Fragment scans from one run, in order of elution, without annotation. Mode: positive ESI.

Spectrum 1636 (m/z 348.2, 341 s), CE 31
343.3 | 202; 331.3 | 999; 330.3 | 340; 329.1 | 719; 326.5 | 144; 321.3 | 202; 319.1 | 153; 317.2 | 262; 315.2 | 408; 305.2 | 212; 303.3 | 202; 297.2 | 360; 291.2 | 220; 287.2 | 183; 277.3 | 223; 265.1 | 213; 263.2 | 290; 258.9 | 188; 223.1 | 478; 202.5 | 241; 177.2 | 154; 166.5 | 140

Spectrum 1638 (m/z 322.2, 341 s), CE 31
305.3 | 999; 287.3 | 139; 269.3 | 108; 235.2 | 36; 223.3 | 32; 221.3 | 82; 207.2 | 49; 203.2 | 34; 177.2 | 38; 161.2 | 33; 149.1 | 30; 121.2 | 35

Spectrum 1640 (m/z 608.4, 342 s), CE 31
591.3 | 999; 590.7 | 412; 589.5 | 93; 575.4 | 41; 559.6 | 100; 558.9 | 42

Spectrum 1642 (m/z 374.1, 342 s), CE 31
357.1 | 999; 355.2 | 58; 341.2 | 54; 339.3 | 314

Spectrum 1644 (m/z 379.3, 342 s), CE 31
370.5 | 38; 362.3 | 101; 361.1 | 999; 360.3 | 149; 355.1 | 58; 347.3 | 57; 346.3 | 107; 343.3 | 41; 295.0 | 37; 294.2 | 33; 293.6 | 32; 289.9 | 47; 288.8 | 225; 236.3 | 33; 225.3 | 35; 216.8 | 120; 216.1 | 66; 145.2 | 102; 144.6 | 47

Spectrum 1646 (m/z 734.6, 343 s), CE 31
717.6 | 419; 716.8 | 839; 716.0 | 559; 715.2 | 663; 713.7 | 231; 703.5 | 739; 702.6 | 759; 701.4 | 999; 697.5 | 258; 690.5 | 340; 689.3 | 518; 687.0 | 258; 674.6 | 322; 669.4 | 303; 661.0 | 275; 605.5 | 314; 603.0 | 281; 547.4 | 243; 478.4 | 266; 344.5 | 281; 343.2 | 264; 337.3 | 268

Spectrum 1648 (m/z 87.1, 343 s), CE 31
69.1 | 860; 57.2 | 105; 55.1 | 999

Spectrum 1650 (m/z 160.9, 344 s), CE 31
143.1 | 102; 142.0 | 47; 133.1 | 31; 129.0 | 999; 128.0 | 54; 118.1 | 33

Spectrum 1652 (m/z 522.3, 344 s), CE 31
522.7 | 70; 505.2 | 999; 504.4 | 255; 503.4 | 218; 491.4 | 40; 490.3 | 49; 489.4 | 202; 461.1 | 46; 433.1 | 69; 432.4 | 56; 361.1 | 34; 360.5 | 94; 288.9 | 533; 237.4 | 42; 236.2 | 31; 216.6 | 127; 209.3 | 168; 208.3 | 203

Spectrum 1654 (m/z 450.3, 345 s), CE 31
432.9 | 999; 431.3 | 100; 419.3 | 32; 418.4 | 51; 417.3 | 55; 361.0 | 94; 288.9 | 398; 216.7 | 86; 216.1 | 58; 144.9 | 194

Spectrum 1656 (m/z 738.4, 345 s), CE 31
721.1 | 999; 720.4 | 181; 649.2 | 144; 648.4 | 61; 576.9 | 271; 504.8 | 410; 503.2 | 44; 433.0 | 434; 432.1 | 188; 360.9 | 426; 360.1 | 60; 289.0 | 966; 288.2 | 114; 216.4 | 42

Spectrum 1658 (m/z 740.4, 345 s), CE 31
722.2 | 430; 721.1 | 999; 720.5 | 207; 649.9 | 55; 648.7 | 149; 578.1 | 55; 577.0 | 162; 576.2 | 74; 506.1 | 57; 505.1 | 277; 504.1 | 56; 433.9 | 74; 432.9 | 320; 432.0 | 101; 362.1 | 53; 361.0 | 251; 360.1 | 44; 290.0 | 105; 289.0 | 520; 288.3 | 99

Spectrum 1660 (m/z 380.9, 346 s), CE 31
349.1 | 52; 313.3 | 36; 263.6 | 32; 236.2 | 57; 227.7 | 59; 201.2 | 49; 200.3 | 999; 192.0 | 49; 164.2 | 232

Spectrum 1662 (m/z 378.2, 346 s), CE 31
360.9 | 999; 359.4 | 86; 349.1 | 66; 348.2 | 37; 347.2 | 83; 346.2 | 167; 345.0 | 62; 334.8 | 46; 332.8 | 36; 317.2 | 39; 294.1 | 35; 291.3 | 36; 288.8 | 257; 261.2 | 79; 225.2 | 139; 224.2 | 49; 216.8 | 188; 216.1 | 60; 215.2 | 40; 189.2 | 62; 180.9 | 124; 144.9 | 179

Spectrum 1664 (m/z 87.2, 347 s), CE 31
69.1 | 707; 57.1 | 89; 55.1 | 999

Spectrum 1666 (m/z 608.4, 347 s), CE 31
591.2 | 999; 590.4 | 316; 589.5 | 128; 577.5 | 33; 575.4 | 82; 559.3 | 151

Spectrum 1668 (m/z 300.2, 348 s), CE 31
283.1 | 999

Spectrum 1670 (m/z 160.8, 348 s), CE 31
143.1 | 102; 142.2 | 32; 129.0 | 999; 128.0 | 73; 117.0 | 31

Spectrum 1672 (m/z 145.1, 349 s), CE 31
127.1 | 497; 103.0 | 55; 86.1 | 60; 85.1 | 999

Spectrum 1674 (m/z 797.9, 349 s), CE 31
780.9 | 203; 780.1 | 960; 779.3 | 202; 778.4 | 218; 767.3 | 237; 766.5 | 572; 765.5 | 313; 764.5 | 308; 761.2 | 316; 753.5 | 200; 752.6 | 641; 747.3 | 208; 738.4 | 298; 737.4 | 220; 733.1 | 980; 730.0 | 514; 715.2 | 306; 687.6 | 999; 682.6 | 368; 538.4 | 283; 520.5 | 249; 314.2 | 636

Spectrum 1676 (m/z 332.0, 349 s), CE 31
332.4 | 32; 316.4 | 84; 315.2 | 751; 314.2 | 92; 313.2 | 380; 304.9 | 36; 303.1 | 42; 301.1 | 59; 300.1 | 112; 299.0 | 999; 287.0 | 59; 285.0 | 76; 273.2 | 58; 271.0 | 32; 255.1 | 32; 253.1 | 43

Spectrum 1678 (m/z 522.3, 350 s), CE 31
522.6 | 168; 505.0 | 999; 504.4 | 226; 503.4 | 203; 491.1 | 32; 490.2 | 45; 489.3 | 153; 477.5 | 35; 461.0 | 50; 432.8 | 178; 361.0 | 144; 289.0 | 490; 288.2 | 97; 285.1 | 57; 216.8 | 130; 215.6 | 31

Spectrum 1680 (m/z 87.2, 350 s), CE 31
69.1 | 954; 57.1 | 87; 55.2 | 999

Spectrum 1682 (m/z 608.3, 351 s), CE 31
591.3 | 999; 590.4 | 542; 589.2 | 245; 577.4 | 48; 576.2 | 39; 575.5 | 118; 574.4 | 54; 572.3 | 38; 559.5 | 181; 381.1 | 39

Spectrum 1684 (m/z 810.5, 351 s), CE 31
793.0 | 759; 791.7 | 81; 750.5 | 84; 749.5 | 88; 721.1 | 113; 720.3 | 88; 649.2 | 163; 648.4 | 76; 577.0 | 291; 576.2 | 122; 552.4 | 135; 551.4 | 66; 504.8 | 464; 474.6 | 42; 432.9 | 476; 432.0 | 232; 360.8 | 469; 359.7 | 37; 289.0 | 999; 288.2 | 121

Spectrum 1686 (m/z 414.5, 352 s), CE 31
397.3 | 443; 396.5 | 247; 395.3 | 283; 387.1 | 212; 383.3 | 165; 382.4 | 141; 381.2 | 248; 371.3 | 772; 369.4 | 466; 367.2 | 180; 355.1 | 121; 329.2 | 96; 321.2 | 142; 305.2 | 118; 302.1 | 155; 301.1 | 999; 296.4 | 149; 295.2 | 442; 261.5 | 187; 260.6 | 152; 225.0 | 106; 180.9 | 172

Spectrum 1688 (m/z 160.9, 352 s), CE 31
143.1 | 52; 129.0 | 999

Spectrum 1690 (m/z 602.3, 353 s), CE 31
600.6 | 38; 585.4 | 999; 584.4 | 537; 583.3 | 179; 571.6 | 53; 570.4 | 125; 569.5 | 58; 568.7 | 37; 567.4 | 222; 566.0 | 34; 553.5 | 484; 552.7 | 139; 551.5 | 54; 384.5 | 39; 346.2 | 37; 345.1 | 257; 337.3 | 93; 335.3 | 113; 318.9 | 33; 307.2 | 45; 265.2 | 181; 263.1 | 179

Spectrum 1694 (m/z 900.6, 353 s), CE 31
841.5 | 999

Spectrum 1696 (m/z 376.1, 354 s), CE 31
359.2 | 999; 358.5 | 126

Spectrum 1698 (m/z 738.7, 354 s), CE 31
737.0 | 97; 721.2 | 329; 720.5 | 165; 719.6 | 168; 707.6 | 107; 706.5 | 94; 705.5 | 121; 696.3 | 284; 695.3 | 999; 691.1 | 125; 679.6 | 85; 674.4 | 90; 671.6 | 75; 665.2 | 81; 597.4 | 206; 577.2 | 78; 504.6 | 95; 473.4 | 77; 433.1 | 92; 360.8 | 193; 347.3 | 85; 288.9 | 194

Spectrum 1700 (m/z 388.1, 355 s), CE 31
388.3 | 229; 371.2 | 762; 370.5 | 403; 369.4 | 302; 361.2 | 279; 359.0 | 999; 357.0 | 639; 356.2 | 413; 355.1 | 480; 345.2 | 124; 343.0 | 213; 342.1 | 143; 341.3 | 227; 339.0 | 156; 331.3 | 226; 329.1 | 169; 327.1 | 515; 325.9 | 183; 296.3 | 466; 287.2 | 131; 283.1 | 157; 241.2 | 122

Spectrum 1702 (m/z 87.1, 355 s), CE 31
69.1 | 632; 57.1 | 79; 55.1 | 999

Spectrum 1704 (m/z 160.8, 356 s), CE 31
143.0 | 48; 129.0 | 999; 128.2 | 48

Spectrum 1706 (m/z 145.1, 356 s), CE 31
127.1 | 500; 103.1 | 50; 86.1 | 58; 85.1 | 999

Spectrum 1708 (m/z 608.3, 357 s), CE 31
591.2 | 999; 590.1 | 659; 575.4 | 50; 559.5 | 69; 558.4 | 35; 549.2 | 34

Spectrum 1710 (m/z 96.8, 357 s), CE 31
82.4 | 251; 79.1 | 297; 69.2 | 999; 67.1 | 211

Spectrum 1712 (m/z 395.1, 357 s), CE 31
264.8 | 191; 264.1 | 47; 153.2 | 999

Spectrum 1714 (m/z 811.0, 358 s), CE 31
417.3 | 999

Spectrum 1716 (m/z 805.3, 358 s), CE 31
805.4 | 999; 803.7 | 430; 793.8 | 218; 787.9 | 478; 787.0 | 662; 785.8 | 476; 777.6 | 234; 774.9 | 260; 773.8 | 263; 759.5 | 488; 747.5 | 294; 734.1 | 495; 729.2 | 218; 677.1 | 286; 661.1 | 276; 625.4 | 283; 624.4 | 216; 608.2 | 594; 607.2 | 805; 524.2 | 334; 410.0 | 235; 295.3 | 218

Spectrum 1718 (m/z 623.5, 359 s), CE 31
587.2 | 47; 426.3 | 999; 370.8 | 41; 370.1 | 146; 314.2 | 48

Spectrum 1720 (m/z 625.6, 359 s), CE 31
428.3 | 483; 427.4 | 999; 426.6 | 602; 372.2 | 87; 371.4 | 135; 370.6 | 99; 316.0 | 38; 315.2 | 32

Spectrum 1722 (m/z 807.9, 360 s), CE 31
793.2 | 269; 790.8 | 275; 789.9 | 289; 785.9 | 235; 785.2 | 406; 784.2 | 234; 783.3 | 408; 761.0 | 291; 730.7 | 206; 716.6 | 207; 660.9 | 196; 651.1 | 308; 647.2 | 291; 645.1 | 323; 627.4 | 274; 626.5 | 544; 611.1 | 235; 609.9 | 588; 609.2 | 430; 608.2 | 554; 524.5 | 236; 264.4 | 999

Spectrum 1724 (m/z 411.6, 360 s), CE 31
411.3 | 592; 409.1 | 265; 396.8 | 341; 395.5 | 539; 393.6 | 322; 392.9 | 211; 388.7 | 337; 384.9 | 368; 383.0 | 242; 371.5 | 206; 370.7 | 199; 367.8 | 366; 366.8 | 756; 364.9 | 523; 354.9 | 231; 350.9 | 999; 346.7 | 362; 337.4 | 307; 329.0 | 235; 291.5 | 380; 253.4 | 231; 197.2 | 233

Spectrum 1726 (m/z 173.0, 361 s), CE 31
141.1 | 999

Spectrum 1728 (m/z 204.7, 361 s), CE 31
187.2 | 111; 186.0 | 108; 179.0 | 283; 177.1 | 58; 172.1 | 51; 161.0 | 999; 160.1 | 54; 84.0 | 46

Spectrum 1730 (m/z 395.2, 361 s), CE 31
264.9 | 172; 264.2 | 41; 153.1 | 999

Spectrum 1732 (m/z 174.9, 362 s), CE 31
142.9 | 999

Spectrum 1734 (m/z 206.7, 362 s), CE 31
207.0 | 32; 198.4 | 33; 191.8 | 93; 191.2 | 189; 189.1 | 353; 188.1 | 358; 179.1 | 154; 178.1 | 55; 177.0 | 110; 175.1 | 142; 173.9 | 999; 171.2 | 90; 165.1 | 49; 163.0 | 123; 162.0 | 67; 161.1 | 86; 160.4 | 34; 151.2 | 91; 149.0 | 33; 133.2 | 32

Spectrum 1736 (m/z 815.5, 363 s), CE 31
797.5 | 999; 796.3 | 83; 785.7 | 32; 784.1 | 44; 782.8 | 55; 768.7 | 45; 754.8 | 45; 744.7 | 34; 738.6 | 77; 340.4 | 39

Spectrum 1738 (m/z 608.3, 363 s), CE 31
591.2 | 999; 590.4 | 360; 589.1 | 84; 573.5 | 69; 559.5 | 146

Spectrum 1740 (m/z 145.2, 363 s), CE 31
127.0 | 439; 103.2 | 43; 101.0 | 106; 86.1 | 61; 85.1 | 999

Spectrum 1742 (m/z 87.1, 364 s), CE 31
87.2 | 32; 69.1 | 681; 57.2 | 89; 55.1 | 999

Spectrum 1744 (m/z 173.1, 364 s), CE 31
141.1 | 999

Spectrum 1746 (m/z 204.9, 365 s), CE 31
204.9 | 37; 188.0 | 69; 187.1 | 999; 186.1 | 425; 178.9 | 170; 177.1 | 40; 173.1 | 103; 172.0 | 66; 170.1 | 368; 169.2 | 123; 168.0 | 38; 162.2 | 40; 161.1 | 868; 160.0 | 62; 158.3 | 54; 149.1 | 34; 84.2 | 45

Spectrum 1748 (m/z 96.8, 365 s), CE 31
81.3 | 235; 79.2 | 999; 68.9 | 426; 67.0 | 205; 57.2 | 283; 55.2 | 457

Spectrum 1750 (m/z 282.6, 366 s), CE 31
267.8 | 77; 267.1 | 99; 266.1 | 191; 265.0 | 999; 264.1 | 349; 252.1 | 70; 251.1 | 508; 250.0 | 422; 247.0 | 198; 239.0 | 185; 238.2 | 96; 237.0 | 218; 236.1 | 107; 227.2 | 75; 225.2 | 68; 223.3 | 145; 222.2 | 86; 211.2 | 75; 209.1 | 91; 196.1 | 73; 177.0 | 82; 153.1 | 672

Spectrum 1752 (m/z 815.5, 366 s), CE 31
797.6 | 999; 797.0 | 58; 738.5 | 67

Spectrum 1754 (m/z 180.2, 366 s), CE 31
164.1 | 47; 163.1 | 999; 162.2 | 273; 161.0 | 70; 152.1 | 49; 151.1 | 103; 149.1 | 39; 148.0 | 52; 145.0 | 47; 138.1 | 272; 137.1 | 42; 135.1 | 194; 134.1 | 790; 133.2 | 562; 132.2 | 54; 116.1 | 227

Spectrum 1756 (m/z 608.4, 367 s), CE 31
591.3 | 999; 590.4 | 759; 589.5 | 223; 575.4 | 39; 573.4 | 61; 559.5 | 143; 558.6 | 34; 323.3 | 48

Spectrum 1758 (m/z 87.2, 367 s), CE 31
69.1 | 829; 57.2 | 104; 55.1 | 999

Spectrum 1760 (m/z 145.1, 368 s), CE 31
127.1 | 475; 103.1 | 41; 101.0 | 44; 99.1 | 31; 86.1 | 61; 85.1 | 999

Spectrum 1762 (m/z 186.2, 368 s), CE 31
170.1 | 36; 169.1 | 267; 168.2 | 281; 167.1 | 651; 159.2 | 44; 157.0 | 112; 155.0 | 53; 154.1 | 79; 153.1 | 261; 151.1 | 42; 149.2 | 41; 144.3 | 33; 143.1 | 59; 141.1 | 61; 140.2 | 71; 139.2 | 85; 126.1 | 168; 125.1 | 46; 123.1 | 75; 111.2 | 76; 110.1 | 999; 85.2 | 33

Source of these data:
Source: Rattus norvegicus
Instrument: Thermo Q Exactive Orbitrap
Method: positive mode, reversed phase C18-PFP
Material: brain tissue
Sample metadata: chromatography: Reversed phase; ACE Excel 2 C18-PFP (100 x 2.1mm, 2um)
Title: Cocaine administration and withdrawal
